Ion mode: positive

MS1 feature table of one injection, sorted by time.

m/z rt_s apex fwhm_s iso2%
670.631 931 2.0e1 5 -
541.559 931 1.8e1 4 -
470.476 931 1.5e1 7 -
662.677 931 3.8e1 4 -
650.667 931 3.6e1 3 -
165.995 931 3.3e1 10 -
644.613 931 3.3e1 5 -
927.250 931 1.8e1 9 -
286.914 931 1.6e1 4 -
285.920 931 9.1e0 5 -
618.596 932 5.6e1 6 -
508.492 932 4.4e1 7 -
595.609 932 3.0e1 3 -
658.631 932 2.9e1 6 -
686.672 932 2.7e1 9 -
715.193 932 2.0e1 5 -
657.615 932 1.9e1 4 -
110.020 932 1.5e1 16 -
624.641 932 4.8e1 8 -
609.627 932 4.1e1 5 -
496.489 932 4.0e1 5 -
563.548 932 3.5e1 8 -
546.512 932 3.2e1 4 -
621.624 932 3.1e1 3 -
649.658 932 2.3e1 3 -
687.660 932 2.0e1 8 -
357.273 932 1.4e1 3 -
510.504 933 5.3e1 13 -
186.985 933 5.2e1 12 -
624.658 933 4.6e1 5 -
602.578 933 4.2e1 8 -
582.598 933 4.0e1 8 -
579.577 933 3.9e1 8 -
603.569 933 3.3e1 6 -
597.623 933 2.5e1 8 -
677.680 933 2.2e1 3 -
468.461 933 1.6e1 4 -
557.494 933 1.1e1 5 -
493.450 933 9.3e0 4 -
524.529 933 6.3e1 8 -
604.586 933 5.8e1 4 -
590.578 933 5.4e1 4 -
591.562 933 2.7e1 5 -
467.288 933 1.1e1 4 -
610.639 934 4.4e1 3 -
588.550 934 4.3e1 7 -
617.587 934 2.8e1 6 -
631.605 934 2.6e1 8 -
558.511 934 2.4e1 5 -
544.498 934 1.9e1 4 -
502.450 934 9.1e0 3 -
482.478 934 3.2e1 9 -
651.662 934 2.5e1 5 -
580.592 935 6.2e1 4 -
577.559 935 4.0e1 9 -
612.547 935 2.6e1 5 -
663.657 935 2.2e1 9 -
114.016 935 2.0e1 5 -
665.687 935 1.9e1 5 -
101.968 935 1.5e1 10 -
542.227 935 1.0e1 5 -
634.632 935 5.6e1 22 -
636.645 936 5.4e1 5 -
510.504 936 4.7e1 8 -
526.546 936 4.2e1 7 -
586.537 936 3.4e1 8 -
523.505 936 2.4e1 3 -
659.628 936 2.2e1 6 -
726.694 936 1.8e1 9 -
244.889 936 1.7e1 6 -
499.514 936 1.6e1 8 -
695.728 936 1.4e1 4 -
725.695 936 1.1e1 4 -
141.989 936 6.4e1 4 -
507.277 936 5.3e1 3 -
660.641 936 3.8e1 6 -
583.605 936 2.6e1 4 -
142.993 936 2.5e1 7 -
424.366 936 1.6e1 8 -
102.091 936 1.4e1 4 -
149.025 936 1.0e1 4 -
608.617 937 5.7e1 5 -
596.625 937 4.9e1 5 -
540.559 937 4.8e1 16 -
407.329 937 4.6e1 4 -
520.492 937 3.8e1 7 -
652.694 937 3.5e1 5 -
611.641 937 2.3e1 8 -
718.718 937 2.2e1 5 -
702.688 937 2.2e1 4 -
562.545 937 6.3e1 14 -
549.529 937 3.6e1 11 -
146.983 937 3.3e1 8 -
640.585 937 1.8e1 6 -
557.483 937 1.8e1 4 -
497.504 937 1.7e1 4 -
430.436 937 1.7e1 5 -
182.967 938 5.7e1 11 -
223.993 938 3.6e1 9 -
633.621 938 3.2e1 4 -
182.194 938 2.0e1 3 -
102.508 938 1.3e1 12 -
622.642 938 6.2e1 7 -
526.539 938 4.7e1 27 -
646.631 938 4.6e1 8 -
637.657 938 2.7e1 4 -
631.595 938 2.6e1 4 -
506.474 938 2.5e1 8 -
657.634 938 1.5e1 6 -
536.526 939 5.4e1 3 -
560.530 939 4.5e1 15 -
690.681 939 3.9e1 4 -
496.485 939 3.8e1 6 -
658.641 939 3.8e1 9 -
525.531 939 3.1e1 6 -
535.510 939 2.6e1 23 -
468.454 939 2.5e1 5 -
478.442 939 1.8e1 8 -
472.497 939 1.0e1 5 -
676.679 939 4.1e1 13 -
284.916 939 3.5e1 9 -
636.639 940 6.0e1 4 -
313.272 940 4.5e1 4 -
555.577 940 3.5e1 6 -
645.618 940 2.6e1 7 -
927.272 940 1.9e1 4 -
102.131 940 1.9e1 6 -
483.478 940 1.2e1 4 -
524.524 940 6.3e1 2 -
186.984 940 3.4e1 10 -
445.323 940 2.1e1 12 -
706.724 940 2.1e1 4 -
620.614 941 6.3e1 13 -
510.511 941 5.0e1 5 -
650.673 941 4.0e1 5 -
664.682 941 3.8e1 4 -
619.596 941 3.0e1 5 -
509.487 941 2.4e1 5 -
165.992 941 2.3e1 8 -
527.540 941 1.9e1 4 -
117.959 941 1.2e1 3 -
646.639 941 5.1e1 4 -
507.281 941 4.5e1 5 -
498.510 941 3.3e1 8 -
628.585 941 3.3e1 8 -
625.650 941 3.3e1 6 -
575.541 941 3.0e1 4 -
623.623 941 3.0e1 4 -
103.959 941 2.5e1 25 -
715.210 941 2.4e1 12 -
473.361 941 1.4e1 5 -
481.463 941 1.2e1 8 -
618.603 942 6.0e1 14 -
512.523 942 4.4e1 8 -
593.591 942 4.4e1 6 -
508.487 942 4.2e1 3 -
523.511 942 3.7e1 4 -
667.729 942 1.4e1 4 -
692.608 942 1.3e1 4 -
506.482 942 3.1e1 3 -
674.668 942 3.0e1 7 -
626.572 942 2.1e1 4 -
641.593 942 1.9e1 4 -
124.965 942 1.0e1 3 -
526.546 943 4.6e1 6 -
565.555 943 4.5e1 9 -
537.522 943 4.3e1 7 -
663.669 943 2.9e1 11 -
715.197 943 2.4e1 5 -
738.705 943 1.0e1 6 -
660.653 943 4.1e1 4 -
617.594 943 3.4e1 6 -
572.520 943 3.2e1 7 -
598.638 943 2.6e1 5 -
401.293 943 2.1e1 7 -
712.691 943 2.0e1 8 -
117.964 943 1.9e1 5 -
540.554 944 6.1e1 9 -
560.521 944 4.9e1 10 -
609.612 944 4.1e1 6 -
611.627 944 3.2e1 5 -
466.427 944 2.1e1 7 -
683.659 944 1.3e1 7 -
462.408 944 9.1e0 4 -
156.990 944 8.1e0 4 -
567.582 944 4.5e1 3 -
575.529 944 3.2e1 6 -
643.606 944 2.8e1 6 -
841.542 944 2.1e1 5 -
694.732 944 1.9e1 2 -
327.258 944 1.4e1 6 -
699.665 944 1.2e1 5 -
245.883 945 3.5e1 5 -
498.503 945 3.0e1 3 -
532.504 945 2.6e1 3 -
142.990 945 2.5e1 7 -
659.621 945 2.5e1 4 -
665.677 945 2.3e1 5 -
673.664 945 1.6e1 5 -
536.530 945 6.4e1 10 -
648.647 945 5.3e1 14 -
690.687 945 3.1e1 6 -
702.702 945 2.0e1 4 -
557.484 945 1.8e1 3 -
544.490 945 1.7e1 5 -
495.482 945 1.6e1 4 -
650.661 946 5.2e1 13 -
619.604 946 4.4e1 15 -
676.690 946 4.1e1 5 -
688.685 946 3.0e1 7 -
101.009 946 2.9e1 3 -
182.194 946 2.6e1 5 -
558.518 946 2.6e1 4 -
655.590 946 1.6e1 3 -
582.587 946 5.0e1 5 -
605.590 946 4.0e1 15 -
601.561 946 2.7e1 10 -
228.199 946 1.1e1 3 -
604.594 947 6.2e1 5 -
522.507 947 5.6e1 35 -
638.661 947 5.3e1 4 -
553.555 947 4.3e1 30 -
577.552 947 4.2e1 5 -
621.618 947 3.9e1 7 -
628.590 947 3.7e1 4 -
589.558 947 3.7e1 6 -
146.986 947 3.3e1 3 -
927.243 947 2.1e1 4 -
492.465 947 2.1e1 5 -
456.469 947 2.0e1 5 -
112.084 947 1.0e1 3 -
636.650 947 6.3e1 5 -
524.530 947 5.8e1 4 -
623.645 947 3.6e1 11 -
708.725 947 2.1e1 7 -
514.546 947 1.8e1 5 -
616.586 948 5.5e1 15 -
145.960 948 5.2e1 9 -
534.505 948 5.0e1 11 -
600.550 948 3.3e1 4 -
136.024 948 1.9e1 15 -
380.345 948 1.8e1 14 -
443.342 948 1.5e1 6 -
529.554 948 1.3e1 5 -
624.642 948 5.6e1 6 -
182.968 948 5.2e1 9 -
635.634 948 4.2e1 12 -
397.221 948 4.1e1 5 -
663.661 948 3.7e1 3 -
284.917 948 3.1e1 5 -
714.683 948 3.0e1 4 -
354.194 948 2.1e1 5 -
698.650 948 1.9e1 4 -
637.658 949 3.4e1 3 -
587.545 949 3.1e1 6 -
182.191 949 2.7e1 4 -
533.485 949 2.6e1 4 -
101.508 949 2.3e1 11 -
480.458 949 2.2e1 3 -
115.967 949 2.0e1 16 -
664.667 949 5.5e1 3 -
565.552 949 4.7e1 5 -
660.644 949 4.7e1 6 -
615.569 949 3.4e1 13 -
498.513 949 3.3e1 7 -
647.626 949 3.1e1 4 -
716.696 949 2.5e1 3 -
484.393 949 2.0e1 4 -
562.545 950 6.0e1 2 -
630.605 950 5.4e1 18 -
638.648 950 5.2e1 4 -
510.507 950 4.9e1 3 -
674.668 950 3.8e1 6 -
496.484 950 3.8e1 7 -
586.541 950 3.7e1 14 -
704.718 950 3.7e1 3 -
494.472 950 3.3e1 4 -
146.985 950 3.3e1 9 -
927.261 950 1.9e1 3 -
101.012 950 1.9e1 5 -
114.019 950 1.6e1 21 -
464.417 950 1.3e1 7 -
716.214 950 1.3e1 6 -
105.955 950 9.1e0 4 -
677.677 950 3.4e1 4 -
506.481 950 2.6e1 9 -
584.613 950 2.6e1 5 -
734.753 950 2.0e1 3 -
585.513 950 1.7e1 8 -
100.960 950 1.6e1 3 -
540.547 951 4.8e1 8 -
551.546 951 4.7e1 17 -
140.996 951 4.5e1 9 -
637.643 951 3.6e1 4 -
549.524 951 3.0e1 4 -
484.496 951 2.7e1 6 -
573.517 951 2.2e1 7 -
443.336 951 1.8e1 3 -
336.317 951 1.3e1 6 -
640.684 951 1.3e1 4 -
512.527 951 4.2e1 10 -
496.500 951 3.6e1 5 -
651.668 951 3.2e1 4 -
468.459 951 2.4e1 5 -
401.305 951 2.1e1 5 -
520.496 952 4.0e1 7 -
617.583 952 3.9e1 7 -
586.531 952 3.5e1 5 -
575.537 952 3.2e1 5 -
629.588 952 2.8e1 4 -
561.525 952 2.3e1 2 -
521.487 952 2.2e1 17 -
509.497 952 2.1e1 5 -
101.971 952 1.1e1 6 -
526.535 952 5.1e1 14 -
512.521 952 4.3e1 7 -
532.486 952 3.7e1 5 -
498.503 952 3.7e1 8 -
595.608 952 3.7e1 9 -
583.604 952 2.5e1 8 -
519.472 952 2.1e1 7 -
481.449 952 1.0e1 4 -
600.549 953 3.6e1 5 -
571.498 953 3.0e1 4 -
165.995 953 1.9e1 3 -
512.410 953 1.4e1 4 -
217.112 953 1.2e1 5 -
596.617 953 6.2e1 15 -
574.538 953 5.9e1 34 -
593.578 953 5.4e1 4 -
621.623 953 4.4e1 7 -
547.493 953 2.7e1 5 -
401.291 953 2.0e1 5 -
669.646 953 1.9e1 4 -
588.553 954 5.7e1 24 -
614.582 954 4.1e1 3 -
690.695 954 3.7e1 8 -
707.518 954 1.1e1 4 -
660.643 954 5.1e1 5 -
223.992 954 3.8e1 15 -
673.659 954 3.5e1 4 -
558.513 954 3.0e1 7 -
494.474 954 3.0e1 3 -
667.691 954 2.5e1 6 -
507.269 954 2.4e1 4 -
514.540 954 1.9e1 6 -
685.648 954 1.8e1 6 -
500.525 954 1.7e1 3 -
648.649 955 6.2e1 7 -
182.964 955 3.6e1 4 -
716.700 955 2.8e1 3 -
715.691 955 1.9e1 7 -
697.646 955 1.6e1 6 -
616.587 955 5.7e1 7 -
633.618 955 4.8e1 6 -
676.683 955 4.8e1 12 -
581.598 955 4.4e1 3 -
688.680 955 3.7e1 6 -
186.984 955 3.0e1 5 -
705.705 955 2.3e1 7 -
456.451 955 1.7e1 4 -
522.509 956 5.0e1 15 -
565.551 956 4.7e1 9 -
603.567 956 3.6e1 6 -
656.629 956 3.3e1 6 -
537.517 956 3.1e1 4 -
357.268 956 2.8e1 5 -
583.609 956 2.5e1 5 -
101.011 956 1.6e1 9 -
507.474 956 1.5e1 4 -
536.521 956 6.1e1 16 -
651.656 956 3.7e1 7 -
665.682 956 2.7e1 4 -
687.674 956 2.3e1 5 -
717.711 956 1.9e1 6 -
513.527 956 1.6e1 7 -
101.505 956 1.2e1 6 -
605.594 957 4.1e1 4 -
589.550 957 3.8e1 10 -
471.249 957 1.0e1 6 -
327.268 957 8.1e0 4 -
616.578 957 5.3e1 8 -
614.566 957 5.3e1 4 -
510.493 957 4.2e1 4 -
591.576 957 4.0e1 6 -
661.649 957 4.0e1 14 -
703.673 957 2.9e1 6 -
691.687 957 2.5e1 7 -
715.203 957 1.9e1 4 -
738.707 957 1.6e1 5 -
593.593 958 3.9e1 6 -
603.584 958 3.4e1 7 -
700.664 958 2.5e1 9 -
471.337 958 1.3e1 6 -
548.520 958 5.9e1 6 -
633.609 958 3.9e1 4 -
141.000 958 3.8e1 7 -
645.612 958 2.9e1 4 -
643.604 958 2.6e1 5 -
670.635 958 2.6e1 3 -
